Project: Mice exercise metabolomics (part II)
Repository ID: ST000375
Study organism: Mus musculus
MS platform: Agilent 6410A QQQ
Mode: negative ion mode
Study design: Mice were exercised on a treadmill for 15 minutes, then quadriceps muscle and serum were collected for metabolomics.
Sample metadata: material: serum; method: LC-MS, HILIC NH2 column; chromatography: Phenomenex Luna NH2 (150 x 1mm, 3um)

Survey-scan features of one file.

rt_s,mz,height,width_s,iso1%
538,259.122,7.7e2,7,-
539,261.064,1.1e3,13,-
540,173.048,1.1e3,20,-
540,185.158,9.4e2,27,-
540,173.081,8.9e2,32,-
542,158.130,8.2e2,7,-
543,180.997,1.5e3,69,-
543,233.004,9.3e2,8,-
543,205.062,8.4e2,16,-
544,254.963,1.5e3,24,-
544,194.985,8.6e2,7,-
544,289.131,7.8e2,21,-
545,275.114,1.2e3,27,-
545,330.988,1.0e3,30,-
545,289.082,9.9e2,20,-
546,286.107,1.2e3,63,-
546,253.223,7.5e2,10,-
547,211.067,1.2e3,12,-
547,173.043,1.1e3,10,-
548,199.174,1.3e3,21,-
549,494.972,9.2e2,51,-
550,261.060,8.6e2,8,-
550,135.977,8.3e2,13,-
550,430.973,7.6e2,13,-
550,409.204,7.4e2,60,-
551,174.961,1.6e3,27,-
551,134.978,1.4e3,13,-
551,174.067,1.1e3,18,-
551,705.990,9.8e2,14,-
552,192.074,1.3e3,75,-
552,155.952,1.1e3,97,-
553,204.917,8.9e2,15,-
553,265.150,8.0e2,11,-
553,292.896,7.7e2,13,-
553,194.989,7.6e2,9,-
554,211.070,9.7e2,7,-
554,198.972,7.6e2,22,-
555,275.112,1.3e3,19,-
556,225.086,1.2e3,16,-
556,644.962,8.8e2,65,-
556,217.107,7.4e2,21,-
557,98.955,1.2e3,10,-
557,594.964,8.5e2,52,-
558,269.250,1.1e3,53,-
558,194.986,7.8e2,6,-
559,230.920,1.1e3,16,-
559,339.038,9.5e2,40,-
560,274.060,1.9e3,25,-
562,233.004,1.5e3,18,-
562,263.062,1.4e3,11,-
562,257.058,1.3e3,14,-
563,170.838,8.9e2,16,-
563,194.059,7.5e2,6,-
564,253.221,1.0e3,24,-
564,329.100,8.3e2,6,-
564,958.974,7.6e2,70,-
565,417.078,1.7e3,18,-
565,255.826,1.4e3,9,-
565,258.924,1.0e3,12,-
566,210.932,1.8e3,16,-
566,325.026,1.3e3,18,-
566,250.986,7.7e2,11,-
567,257.822,1.5e3,7,-
567,143.075,9.2e2,10,-
567,487.296,8.7e2,19,-
568,345.095,1.5e3,20,-
568,265.036,9.6e2,9,-
568,219.850,8.8e2,8,-
568,155.949,8.6e2,7,-
568,288.072,7.5e2,25,-
568,277.131,7.4e2,8,-
569,173.085,9.5e2,14,-
569,487.284,8.7e2,9,-
569,330.086,8.5e2,11,-
569,235.000,7.3e2,26,-
570,210.936,1.5e3,14,-
570,152.943,1.2e3,15,-
570,172.834,9.2e2,10,-
570,265.153,8.9e2,62,-
570,250.982,8.4e2,14,-
570,326.036,7.5e2,18,-
570,259.115,7.4e2,15,-
571,286.916,1.3e3,33,-
571,277.123,7.6e2,8,-
572,998.015,9.1e2,60,-
573,256.242,1.8e3,21,-
573,274.061,1.5e3,21,-
573,285.051,1.4e3,14,-
573,225.091,1.0e3,7,-
573,255.029,7.4e2,7,-
574,199.174,1.4e3,62,-
575,198.966,9.3e2,20,-
576,174.066,1.1e3,9,-
576,194.989,1.0e3,21,-
576,330.984,1.0e3,26,-
578,230.993,1.3e3,10,-
578,284.272,1.1e3,86,-
578,175.166,8.7e2,82,-
578,494.975,8.4e2,66,-
579,361.193,9.4e2,27,-
